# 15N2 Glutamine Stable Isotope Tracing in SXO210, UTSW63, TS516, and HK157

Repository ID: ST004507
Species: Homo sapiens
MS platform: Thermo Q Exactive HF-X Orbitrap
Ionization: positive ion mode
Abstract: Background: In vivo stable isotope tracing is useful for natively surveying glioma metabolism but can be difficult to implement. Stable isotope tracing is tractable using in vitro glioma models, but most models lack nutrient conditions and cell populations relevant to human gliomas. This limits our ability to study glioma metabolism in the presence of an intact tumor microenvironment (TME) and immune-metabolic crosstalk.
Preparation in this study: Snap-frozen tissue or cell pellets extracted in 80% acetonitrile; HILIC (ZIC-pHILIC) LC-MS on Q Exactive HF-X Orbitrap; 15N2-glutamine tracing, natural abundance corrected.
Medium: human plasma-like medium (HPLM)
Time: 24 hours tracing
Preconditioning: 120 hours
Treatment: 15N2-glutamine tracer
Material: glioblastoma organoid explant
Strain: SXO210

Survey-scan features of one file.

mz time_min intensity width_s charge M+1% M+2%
339.288 1.42 5.0e5 16 - - -
716.555 1.42 4.8e5 24 - - -
645.463 1.42 2.4e5 10 - - -
156.138 1.44 6.7e5 14 - - -
760.969 1.44 4.3e5 10 - - -
215.124 1.44 3.8e5 8 - - -
716.522 1.44 3.5e5 8 - - -
101.059 1.44 2.9e5 7 - - -
564.357 1.46 1.6e6 14 - - -
263.080 1.46 1.6e6 15 1 20 -
512.466 1.46 7.1e5 12 - - -
415.252 1.46 5.4e5 12 - - -
788.294 1.46 5.3e5 10 - - -
635.454 1.46 3.8e5 8 - - -
286.309 1.46 3.8e5 6 - - -
289.292 1.46 2.3e5 8 - - -
785.650 1.48 8.5e5 23 1 49 -
105.042 1.48 8.1e5 9 - - -
759.636 1.48 5.1e5 29 - - -
799.667 1.48 4.6e5 14 - - -
453.166 1.48 4.5e5 6 - - -
615.955 1.48 4.2e5 14 - - -
665.460 1.48 3.9e5 10 - - -
900.799 1.48 3.6e5 14 - - -
718.592 1.50 1.6e6 28 - - -
510.450 1.50 9.0e5 22 - - -
508.435 1.50 6.3e5 17 - - -
506.419 1.50 5.6e5 20 - - -
577.412 1.50 4.5e5 11 - - -
328.319 1.50 4.4e5 17 - - -
135.080 1.50 4.0e5 12 - - -
625.516 1.50 3.9e5 19 - - -
80.049 1.50 3.9e5 20 - - -
372.318 1.50 3.0e5 6 - - -
165.113 1.50 3.0e5 12 - - -
81.288 1.50 2.6e5 10 - - -
105.070 1.50 2.5e5 17 - - -
275.276 1.51 6.2e5 18 - - -
757.620 1.51 5.9e5 9 - - -
409.183 1.51 5.1e5 9 - - -
391.283 1.51 2.9e5 14 - - -
104.070 1.51 2.5e5 16 - - -
532.434 1.51 2.5e5 9 - - -
904.589 1.53 7.5e5 22 - - -
318.299 1.53 4.4e5 14 - - -
623.451 1.53 3.3e5 10 - - -
481.406 1.55 1.3e6 16 - - -
676.544 1.55 1.2e6 29 - - -
371.226 1.55 8.6e5 15 - - -
354.408 1.55 7.0e5 32 - - -
787.666 1.55 4.3e5 11 1 63 -
677.557 1.57 6.7e5 17 - - -
78.173 1.57 6.7e5 12 - - -
78.174 1.57 4.6e5 6 - - -
745.620 1.59 8.7e5 33 - - -
290.268 1.59 7.4e5 15 - - -
725.555 1.59 5.2e5 32 - - -
905.593 1.59 3.4e5 11 - - -
484.434 1.61 1.4e6 18 - - -
446.236 1.61 5.6e5 24 - - -
258.278 1.61 5.4e5 17 - - -
616.458 1.61 3.5e5 19 - - -
261.130 1.63 1.3e6 11 - - -
702.561 1.63 1.0e6 24 - - -
651.533 1.63 9.4e5 25 1 57 -
277.104 1.63 7.2e5 9 - - -
482.235 1.63 5.0e5 22 - - -
837.547 1.65 1.4e6 25 - - -
630.552 1.65 1.1e6 17 - - -
816.566 1.65 8.5e5 23 - - -
798.631 1.65 7.0e5 14 - - -
371.100 1.65 5.4e5 28 - - -
719.595 1.65 2.9e5 14 - - -
813.545 1.67 1.2e6 18 - - -
606.551 1.67 6.5e5 31 - - -
734.611 1.67 6.2e5 15 - - -
485.438 1.67 4.6e5 15 - - -
185.076 1.67 3.9e5 10 - - -
428.207 1.68 1.3e6 17 - - -
428.399 1.68 1.0e6 24 - - -
107.093 1.68 8.1e5 33 - - -
500.372 1.68 7.1e5 24 - - -
468.403 1.68 6.8e5 20 - - -
428.444 1.68 5.2e5 16 - - -
426.428 1.68 4.3e5 20 - - -
186.112 1.68 3.3e5 15 - - -
440.357 1.68 3.1e5 12 - - -
841.576 1.70 1.2e6 14 1 31 -
603.532 1.70 1.0e6 23 - - -
783.604 1.70 5.0e5 11 - - -
466.388 1.70 5.0e5 20 - - -
172.096 1.70 4.8e5 6 - - -
428.421 1.70 4.6e5 12 - - -
346.330 1.70 4.1e5 10 - - -
207.123 1.70 4.0e5 16 - - -
428.394 1.72 1.5e6 27 - - -
298.346 1.72 1.4e6 24 - - -
428.535 1.72 1.2e6 12 - - -
577.517 1.72 6.3e5 22 - - -
77.799 1.72 3.4e5 44 - - -
107.091 1.74 1.0e6 28 - - -
192.159 1.76 1.3e6 11 - - -
133.085 1.76 5.8e5 14 - - -
659.558 1.76 4.3e5 19 - - -
429.210 1.76 4.0e5 12 - - -
89.503 1.76 3.2e5 17 - - -
369.298 1.78 1.3e6 23 - - -
426.335 1.78 1.1e6 14 - - -
426.192 1.78 1.0e6 17 3 99 -
426.384 1.78 7.6e5 22 - - -
354.284 1.78 3.5e5 16 - - -
426.379 1.80 1.2e6 18 - - -
100.075 1.80 4.9e5 26 - - -
104.070 1.80 3.3e5 6 - - -
572.369 1.82 7.4e5 9 - - -
792.998 1.82 6.8e5 6 - - -
160.133 1.82 5.2e5 10 - - -
151.032 1.82 4.9e5 11 - - -
438.356 1.82 4.8e5 26 - - -
630.522 1.82 4.6e5 7 - - -
80.330 1.82 3.4e5 12 - - -
230.247 1.84 9.2e5 19 - - -
788.541 1.84 9.0e5 24 1 56 -
782.604 1.84 6.4e5 12 - - -
149.023 1.84 6.0e5 23 - - -
788.296 1.84 4.5e5 11 - - -
446.325 1.85 1.5e6 26 - - -
106.588 1.85 7.5e5 27 - - -
653.548 1.85 7.1e5 32 - - -
106.589 1.85 6.8e5 29 - - -
413.344 1.85 6.4e5 14 - - -
400.192 1.85 6.2e5 10 - - -
428.405 1.85 5.4e5 25 - - -
785.489 1.85 4.2e5 9 - - -
634.553 1.87 1.3e6 20 - - -
300.289 1.87 1.1e6 18 - - -
367.283 1.87 8.5e5 31 - - -
664.456 1.87 7.1e5 14 - - -
339.288 1.87 6.4e5 17 - - -
100.085 1.87 5.1e5 31 - - -
637.467 1.87 4.9e5 11 - - -
612.569 1.89 8.1e5 19 - - -
593.941 1.89 4.5e5 10 - - -
764.601 1.89 3.6e5 15 - - -
132.101 1.91 1.5e6 10 - - -
282.278 1.91 1.3e6 22 - - -
658.553 1.91 8.2e5 20 - - -
549.415 1.91 7.6e5 8 - - -
536.163 1.91 5.0e5 11 - - -
663.451 1.93 1.4e6 11 - - -
568.338 1.93 7.7e5 23 - - -
352.131 1.93 6.7e5 12 - - -
385.272 1.93 5.5e5 15 - - -
391.283 1.93 5.2e5 14 - - -
356.278 1.93 3.9e5 9 - - -
123.080 1.93 3.4e5 20 - - -
376.258 1.95 1.5e6 15 1 30 -
426.195 1.95 9.4e5 25 - - -
428.210 1.95 8.7e5 14 3 121 -
615.452 1.95 7.9e5 12 - - -
590.424 1.95 7.4e5 12 - - -
570.354 1.95 6.8e5 17 - - -
527.401 1.95 6.6e5 8 - - -
584.538 1.95 6.5e5 26 - - -
655.564 1.95 6.4e5 17 - - -
447.328 1.95 5.2e5 16 - - -
373.060 1.95 4.2e5 6 - - -
550.386 1.95 3.4e5 10 - - -
547.356 1.97 9.2e5 10 - - -
546.398 1.97 7.2e5 11 - - -
338.341 1.97 7.1e5 10 - - -
571.427 1.97 6.7e5 16 2 93 -
502.373 1.97 6.3e5 16 - - -
505.388 1.97 6.1e5 9 - - -
416.363 1.97 6.0e5 16 - - -
606.522 1.97 5.6e5 11 - - -
593.440 1.97 4.8e5 12 - - -
620.435 1.97 4.4e5 12 - - -
130.086 1.97 4.3e5 14 - - -
357.086 1.97 3.6e5 8 - - -
341.267 1.99 1.1e6 17 - - -
509.378 1.99 8.9e5 20 - - -
114.037 1.99 8.6e5 9 - - -
635.556 1.99 7.9e5 14 - - -
678.476 1.99 7.3e5 10 - - -
586.554 1.99 6.2e5 14 - - -
742.536 1.99 4.9e5 19 - - -
798.597 1.99 4.9e5 18 - - -
266.231 1.99 3.3e5 7 - - -
545.341 2.01 1.2e6 28 - - -
488.357 2.01 9.1e5 18 - - -
400.194 2.01 7.5e5 17 - - -
100.084 2.01 7.1e5 23 - - -
420.309 2.01 6.9e5 25 - - -
331.204 2.01 6.7e5 16 - - -
85.028 2.01 6.7e5 18 - - -
528.408 2.01 3.8e5 16 - - -
468.403 2.01 3.2e5 9 - - -
705.579 2.02 1.3e6 27 - - -
173.078 2.02 9.4e5 10 - - -
